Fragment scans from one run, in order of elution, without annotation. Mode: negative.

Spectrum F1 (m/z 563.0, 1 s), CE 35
310.7   408
330.3   408
334.3   261
338.5   272
340.3   272
342.2   295
350.6   613
352.3   692
354.5   375
358.2   431
368.8   408
370.3   863
378.4   318
380.6   318
390.5   250
394.7   295
398.5   999
412.3   284
414.5   477
418.4   658
419.0   363
434.3   431
438.4   307
440.5   307
442.4   386
480.6   272
502.4   840
522.4   477

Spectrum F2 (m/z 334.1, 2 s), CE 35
114.1   192
116.2   307
120.1   77
132.2   288
159.0   96
160.4   192
189.4   596
192.0   115
201.2   461
209.1   461
209.7   307
211.1   577
217.2   211
229.3   903
231.1   135
232.9   115
237.2   192
241.4   327
245.5   404
249.4   461
267.4   461
287.4   231
289.4   231
293.4   999
297.4   327
305.4   231
313.6   538
315.3   923

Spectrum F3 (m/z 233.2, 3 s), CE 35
134.2   51
148.6   37
172.6   55
184.2   15
186.4   66
196.4   88
213.1   15
214.3   999

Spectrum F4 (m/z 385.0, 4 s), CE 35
140.3   143
146.2   109
172.3   147
200.3   139
211.0   113
220.4   206
228.2   67
232.5   168
234.1   76
240.5   252
254.4   122
258.5   315
260.3   441
278.3   113
280.5   147
296.4   147
298.5   130
300.4   185
304.4   558
316.4   264
320.3   76
324.4   651
336.3   67
344.3   978
356.4   113
364.4   999
366.5   235
368.8   76

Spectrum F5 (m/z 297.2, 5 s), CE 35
116.1   81
140.1   30
164.9   203
168.4   198
172.3   274
178.5   274
182.3   132
187.1   167
192.2   61
194.4   233
196.2   81
198.4   173
208.4   183
212.4   289
216.3   218
226.5   162
228.2   51
232.3   959
235.0   61
236.4   228
248.3   96
252.4   137
256.4   943
257.9   41
268.2   30
276.3   999
278.3   101
297.6   142

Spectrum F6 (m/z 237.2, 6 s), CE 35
104.1   115
132.2   243
133.1   410
136.6   269
152.2   832
160.6   422
166.5   205
168.3   141
172.4   128
176.6   154
179.0   38
180.6   256
196.2   115
216.4   999
217.1   77

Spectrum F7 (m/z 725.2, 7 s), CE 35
300.6   559
340.5   779
352.3   376
354.4   532
362.4   752
366.5   312
370.5   486
382.5   367
388.3   339
394.3   422
406.4   458
414.5   330
436.5   394
446.5   302
456.4   431
460.4   385
478.3   467
480.5   458
500.6   871
520.6   999
540.6   302
560.5   614
604.7   330
646.5   339
664.6   348
684.7   440
704.8   404
706.8   477

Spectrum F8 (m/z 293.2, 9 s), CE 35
135.2   24
158.4   57
166.1   57
176.9   18
184.3   63
188.5   35
191.4   16
192.8   154
204.4   71
208.5   39
216.4   14
220.0   20
220.5   95
224.5   18
228.2   22
229.0   12
232.2   165
235.6   95
244.3   112
246.1   10
248.5   146
252.4   144
271.7   24
272.4   205
274.3   999
275.1   112
293.3   53

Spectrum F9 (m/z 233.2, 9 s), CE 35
120.2   82
124.4   60
130.8   31
132.2   76
134.2   55
164.3   39
168.3   43
186.3   105
192.1   31
204.2   72
212.4   115
214.3   999
215.1   84

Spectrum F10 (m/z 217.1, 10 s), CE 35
110.3   170
112.0   66
128.5   198
132.1   367
148.4   443
152.4   999
153.1   66
155.0   38
156.3   387
168.7   226
170.7   226
172.8   28
176.3   905
196.4   660
198.4   151

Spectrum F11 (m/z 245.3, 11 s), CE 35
136.3   146
140.4   160
156.1   28
156.5   121
160.4   108
172.0   24
176.4   177
178.4   340
180.3   999
181.2   115
182.9   28
185.0   31
194.4   108
196.2   49
198.4   319
199.4   108
200.2   115
204.3   867
216.4   312
216.8   69
224.4   503
226.4   146
229.1   28
245.2   139

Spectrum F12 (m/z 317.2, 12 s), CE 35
128.4   266
148.4   291
164.2   304
170.6   316
172.4   266
180.2   304
188.2   88
190.4   430
192.4   607
193.2   164
204.3   809
208.5   266
212.3   948
214.3   758
228.5   291
229.1   304
230.3   379
232.5   847
236.2   202
246.3   88
248.4   392
252.5   417
256.4   544
257.9   228
276.3   607
296.4   999
298.3   190

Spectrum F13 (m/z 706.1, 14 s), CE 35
298.3   185
316.3   628
322.3   243
336.7   342
340.6   257
345.6   357
348.6   285
358.6   214
362.5   300
368.3   314
388.4   371
406.3   300
413.5   342
421.5   243
441.5   228
453.6   328
468.4   228
481.6   214
501.8   214
505.6   428
521.5   342
541.7   200
545.7   228
559.6   300
645.6   243
665.6   314
685.5   328
705.7   999

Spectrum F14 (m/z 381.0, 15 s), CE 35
138.4   57
171.5   999
188.4   90
196.4   38
204.3   71
215.9   67
216.5   90
236.7   100
246.2   171
248.4   62
256.4   195
266.5   124
268.3   57
272.5   128
276.7   95
296.4   148
298.3   90
300.4   347
308.1   67
312.4   86
314.3   166
316.4   166
320.6   352
332.4   262
340.4   766
360.4   656
361.7   48
362.3   190

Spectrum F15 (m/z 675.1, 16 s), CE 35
304.2   722
324.9   333
330.6   722
332.4   416
334.6   555
338.5   333
350.4   444
355.8   361
360.2   666
362.4   389
384.6   416
390.5   361
404.5   638
414.2   333
442.4   750
450.6   361
456.4   444
470.5   750
473.8   389
476.5   999
490.4   527
512.4   305
544.5   555
550.4   500
566.5   500
576.3   500
636.8   389
654.6   999

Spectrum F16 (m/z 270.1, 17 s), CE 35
137.3   69
165.0   52
165.6   310
166.6   103
171.3   155
180.7   258
189.5   120
192.5   172
225.4   999
229.4   258
242.6   86
249.3   603
251.3   69

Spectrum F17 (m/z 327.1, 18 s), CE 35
118.1   31
146.2   19
152.3   113
178.1   27
184.4   56
198.6   86
204.4   75
212.5   92
218.3   83
220.3   83
222.7   115
230.2   29
232.8   23
240.1   29
242.3   540
246.5   169
254.2   31
262.9   23
266.4   288
278.4   92
282.1   31
282.4   58
286.3   123
287.2   23
298.1   81
306.4   999
308.5   117
327.5   73

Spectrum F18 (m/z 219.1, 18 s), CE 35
154.3   97
154.9   38
155.4   16
156.4   129
157.2   12
170.5   18
171.4   55
172.5   999
173.9   13
191.0   25
198.5   31
219.4   21

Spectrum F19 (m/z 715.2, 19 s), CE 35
358.4   646
362.6   509
368.5   666
388.3   901
390.5   470
397.2   470
403.9   411
406.9   353
424.5   411
435.5   549
438.4   411
446.4   451
458.5   588
460.5   509
464.6   862
466.4   470
470.5   941
490.5   999
510.5   646
530.5   999
548.7   431
550.7   549
572.6   686
590.4   411
594.8   549
614.7   451
674.8   705
696.6   490

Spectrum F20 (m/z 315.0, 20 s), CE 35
116.3   103
126.5   113
140.2   119
160.3   76
162.4   146
165.0   22
170.4   81
178.2   86
186.4   146
190.4   351
193.1   22
210.5   318
212.3   27
228.3   103
230.6   410
234.2   135
246.3   124
254.4   302
266.3   340
268.6   227
270.2   130
274.4   324
277.1   22
278.1   49
294.4   999
296.3   130
296.8   70
297.3   49

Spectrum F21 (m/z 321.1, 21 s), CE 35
116.1   39
130.2   215
142.1   44
144.2   66
147.3   999
148.0   121
155.9   39
180.1   55
190.2   116
192.7   392
196.4   182
197.2   66
208.4   215
214.1   88
216.2   386
232.3   309
234.3   77
236.4   342
240.1   121
252.5   160
254.3   193
256.5   154
260.4   397
274.6   204
276.5   143
280.3   370
300.4   668
302.4   298

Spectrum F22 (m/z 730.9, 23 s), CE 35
302.4   153
320.4   139
324.5   166
350.6   130
382.3   125
406.4   171
410.5   148
414.2   194
418.6   166
420.4   240
426.4   139
438.5   171
460.2   166
466.4   199
478.3   148
486.6   157
497.3   130
506.4   148
524.4   134
526.6   250
564.4   130
566.4   222
586.8   231
625.1   222
630.5   254
670.6   282
710.7   180
730.7   999

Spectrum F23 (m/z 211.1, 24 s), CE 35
108.0   161
116.3   161
118.4   282
136.3   222
138.3   273
140.3   161
146.3   373
154.3   404
155.3   293
164.3   161
166.4   565
170.3   999
172.4   151
182.2   151
183.3   686
190.3   807
211.3   172

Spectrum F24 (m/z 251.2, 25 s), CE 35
116.3   181
118.3   96
126.2   276
140.3   149
142.4   96
150.6   234
162.2   43
166.4   202
170.0   96
178.4   287
182.1   191
182.4   244
187.8   159
190.7   149
194.3   127
202.2   181
206.2   287
210.3   659
211.0   127
214.7   871
215.2   74
223.3   106
230.5   999
232.1   212
251.3   351

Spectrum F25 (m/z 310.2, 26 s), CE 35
135.4   104
136.3   599
157.5   78
183.3   17
190.5   130
205.2   69
209.7   122
218.4   69
221.0   261
240.2   43
240.7   87
265.4   43
269.3   156
274.3   695
292.3   999

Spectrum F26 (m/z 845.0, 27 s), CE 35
298.3   470
314.4   705
316.2   264
337.9   529
346.5   735
362.3   353
378.3   411
384.5   470
388.3   294
408.6   353
446.6   264
449.6   529
464.6   705
492.6   323
504.4   705
528.6   294
530.6   470
545.5   382
562.4   441
574.4   294
626.9   529
636.6   588
640.6   411
660.8   999
664.4   441
680.7   558
826.9   294
844.7   823

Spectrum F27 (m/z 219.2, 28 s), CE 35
134.8   11
154.3   143
155.3   21
156.4   96
170.3   22
171.5   83
172.4   999
178.4   36
198.3   38

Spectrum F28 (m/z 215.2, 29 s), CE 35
154.3   174
155.3   258
156.4   999
157.5   81
158.5   87
170.3   72
194.3   81

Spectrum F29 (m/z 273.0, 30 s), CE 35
112.1   79
142.2   63
144.1   55
144.8   212
148.3   197
150.1   197
154.1   142
160.3   338
162.8   47
164.2   197
168.3   574
169.0   157
170.2   999
170.8   118
180.4   393
184.6   197
186.2   362
188.2   259
203.2   71
204.3   613
208.4   189
212.5   267
214.1   126
226.4   189
228.5   495
232.4   897
252.4   927
255.0   47

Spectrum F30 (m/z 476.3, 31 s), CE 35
180.8   415
214.5   461
238.7   369
241.3   369
302.3   307
305.3   369
307.6   353
311.4   307
313.4   369
332.5   261
351.7   307
353.0   338
355.3   277
371.5   922
374.2   353
375.4   461
395.4   353
397.2   522
412.3   722
415.4   614
416.6   307
418.6   277
435.5   983
455.3   999
456.4   338
457.5   692
458.4   737
476.5   737

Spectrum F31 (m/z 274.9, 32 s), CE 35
112.2   137
126.0   69
130.3   229
146.4   99
158.1   53
162.5   404
186.3   130
190.4   145
194.2   183
206.4   53
210.4   313
214.5   282
216.3   76
226.5   53
230.6   412
232.7   343
233.6   107
234.4   404
246.1   107
254.4   999
255.3   53
256.5   252

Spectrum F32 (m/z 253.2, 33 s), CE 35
120.3   136
140.4   330
144.3   165
144.9   62
146.3   103
148.4   194
155.2   405
164.5   355
166.2   33
166.9   268
168.3   594
170.8   136
180.1   78
188.0   41
188.9   41
190.5   227
192.4   178
196.2   37
204.8   78
206.3   244
207.9   149
208.5   260
212.2   227
214.5   264
224.4   169
232.4   999
233.1   74
234.4   252

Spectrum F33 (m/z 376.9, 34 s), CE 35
134.1   60
152.7   135
154.3   66
188.2   95
208.2   76
212.6   63
228.3   69
232.5   57
240.5   57
244.4   76
250.7   151
252.6   113
254.2   66
276.3   60
290.5   104
292.5   167
296.5   170
308.5   91
310.3   54
312.5   321
316.4   517
317.9   104
328.4   120
332.3   54
336.5   447
348.4   110
356.4   999
358.6   88

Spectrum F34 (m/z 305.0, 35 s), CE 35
154.4   320
156.3   141
156.8   90
164.2   128
174.2   282
180.2   102
180.8   282
192.5   372
197.8   269
202.2   166
216.4   102
218.4   205
220.3   960
221.3   448
240.5   269
244.5   589
264.5   372
265.0   90
284.4   999

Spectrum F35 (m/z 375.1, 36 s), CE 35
144.3   273
161.1   99
162.4   96
182.6   72
186.7   69
202.8   45
204.2   45
222.4   84
230.4   120
246.6   114
250.3   144
254.1   54
268.3   54
270.4   108
274.3   87
276.4   72
290.4   99
294.4   123
306.3   192
308.5   63
310.3   54
314.4   567
315.5   75
330.4   66
334.4   576
338.2   72
354.4   999
356.4   138

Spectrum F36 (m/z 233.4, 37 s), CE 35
122.1   21
131.2   64
147.0   42
164.4   128
172.8   42
184.6   170
186.4   733
191.9   42
193.9   42
212.2   457
213.5   297
214.2   999
215.2   627
215.5   128

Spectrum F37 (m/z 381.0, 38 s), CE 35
171.4   645
172.4   43
188.2   43
188.7   119
201.1   43
212.3   72
216.2   48
226.4   86
228.7   48
232.2   53
236.6   76
253.8   67
258.7   81
274.5   57
276.5   148
280.3   76
298.7   105
300.5   315
312.4   158
314.5   48
316.6   96
320.4   277
334.8   67
336.4   81
340.3   999
352.3   201
360.4   966
362.4   162

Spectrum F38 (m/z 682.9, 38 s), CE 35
318.5   160
358.6   120
384.5   100
402.4   120
404.3   100
405.4   80
408.4   80
418.3   107
430.5   200
438.5   73
440.4   120
454.3   166
458.2   166
470.5   107
474.5   186
478.4   113
498.6   93
518.3   153
520.4   73
536.3   180
538.6   146
540.4   67
572.6   180
575.6   67
582.5   80
602.6   87
622.6   107
682.7   999

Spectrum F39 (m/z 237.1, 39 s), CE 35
112.2   127
132.4   328
136.1   231
142.4   89
152.3   388
154.4   75
155.1   22
166.3   127
170.3   164
171.1   45
172.4   164
192.0   134
192.5   60
196.6   75
208.5   171
216.3   999
217.1   186
218.4   104
237.2   224

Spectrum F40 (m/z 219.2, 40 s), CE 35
154.2   100
155.4   24
156.4   115
157.0   41
172.4   999
178.4   12
198.5   45
199.1   13
219.5   13

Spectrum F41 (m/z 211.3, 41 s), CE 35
104.3   450
117.9   33
136.3   167
138.4   200
142.1   266
150.6   133
154.4   167
155.1   483
162.3   400
163.7   400
164.6   233
166.6   700
170.4   916
172.5   999
178.5   233
182.4   433
183.1   233
190.3   317
211.7   500

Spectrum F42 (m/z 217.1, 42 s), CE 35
126.5   122
132.4   224
144.3   194
148.3   326
152.3   61
152.8   163
156.8   51
170.2   133
177.0   122
188.2   71
196.3   999
197.2   61
198.1   265

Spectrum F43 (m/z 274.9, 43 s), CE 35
116.0   21
124.4   56
127.3   111
127.9   187
142.0   153
160.2   97
162.2   62
162.7   56
166.4   139
170.3   417
176.2   229
186.4   125
190.3   174
190.9   90
206.2   62
208.3   104
210.5   201
212.3   83
214.4   132
230.3   42
232.1   97
234.0   21
234.5   194
254.5   999
256.3   166
275.1   76

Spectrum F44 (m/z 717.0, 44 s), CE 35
310.4   208
328.5   222
330.4   370
348.5   139
378.4   148
396.5   120
400.3   139
402.5   190
404.4   148
408.5   194
410.4   190
412.4   180
420.5   268
422.4   162
444.5   176
448.4   130
452.7   190
456.5   125
472.5   245
484.4   125
510.4   143
532.7   143
552.5   153
576.7   162
656.6   125
676.6   204
696.7   264
716.7   999

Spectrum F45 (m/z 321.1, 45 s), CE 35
104.1   39
116.1   56
147.3   845
154.1   54
168.4   189
184.2   65
192.2   304
195.0   48
196.4   141
214.3   61
216.3   384
230.3   128
232.2   234
236.3   347
237.1   41
240.5   215
254.3   143
255.0   35
260.4   484
262.3   98
270.3   41
272.4   128
274.5   152
276.4   169
280.4   497
300.4   999
302.4   189
321.5   119

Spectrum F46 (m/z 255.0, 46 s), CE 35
104.1   91
122.3   110
132.3   61
140.3   107
142.3   417
144.2   29
146.3   116
147.5   68
152.4   226
158.3   158
162.1   29
164.2   32
170.4   999
172.2   87
181.8   194
186.3   136
190.3   45
190.9   68
193.2   45
194.4   317
210.1   58
214.5   272
234.5   401
236.5   65

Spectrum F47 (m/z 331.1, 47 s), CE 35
114.3   133
148.0   399
160.2   80
166.2   133
178.0   186
196.1   80
198.3   240
202.6   280
208.6   186
216.4   999
218.9   120
222.5   67
234.3   586
244.4   133
246.4   146
250.3   107
262.2   80
270.8   40
290.3   413
292.2   227
302.5   533
310.5   786
312.1   520
331.1   227

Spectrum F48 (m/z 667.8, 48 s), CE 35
297.2   270
303.4   523
317.8   333
320.7   380
328.3   476
333.5   254
356.8   238
370.2   301
382.2   666
393.4   349
411.8   333
412.6   476
416.5   476
426.5   523
447.2   333
454.8   238
496.6   904
498.5   254
503.5   285
519.6   428
523.4   285
550.6   254
554.9   238
567.6   270
587.6   285
607.6   412
647.6   587
667.6   999

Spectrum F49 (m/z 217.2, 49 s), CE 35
108.3   238
112.3   321
126.2   452
128.3   476
132.3   797
148.3   678
152.3   726
154.4   238
155.3   464
156.3   999
168.4   226
171.2   345
172.3   333
176.4   951
189.0   48
196.4   892
198.8   36

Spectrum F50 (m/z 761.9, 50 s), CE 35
302.4   292
307.1   634
329.6   439
333.1   439
342.3   487
352.6   341
375.7   317
402.6   439
405.0   439
443.5   390
445.4   536
457.5   439
458.8   292
466.0   609
497.5   366
500.5   366
517.5   536
543.5   414
549.7   487
575.6   390
592.1   512
609.5   366
638.6   877
641.9   390
681.3   682
697.6   341
701.8   341
762.0   999

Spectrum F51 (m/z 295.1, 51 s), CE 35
118.4   150
126.2   67
134.6   50
146.2   300
150.4   283
155.4   50
171.3   183
184.8   350
188.4   300
206.5   133
212.4   233
228.2   67
230.4   549
234.2   216
237.3   166
254.4   583
266.5   649
274.4   849
276.4   999
278.0   33

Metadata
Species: Mus musculus
Acquired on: ABI Sciex 5500 QTrap
Preparation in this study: Lens homogenized in PBS, chloroform/methanol extraction with NaCl phase separation, dried organic phase reconstituted in chloroform/methanol; reversed-phase C18 LC, negative mode on ABI Sciex 5500 QTrap (EMS with IDA, precursor scans).
Material: embryonic eye lens
Method: EMS with IDA, negative mode, C18
Genotype: wild type
Time: embryonic day 18.5
Sample: sample source: Eye lens tissue
Data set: Deficiency in glutathione peroxidase 4 (GPX4) results in abnormal lens development and newborn cataract
Repository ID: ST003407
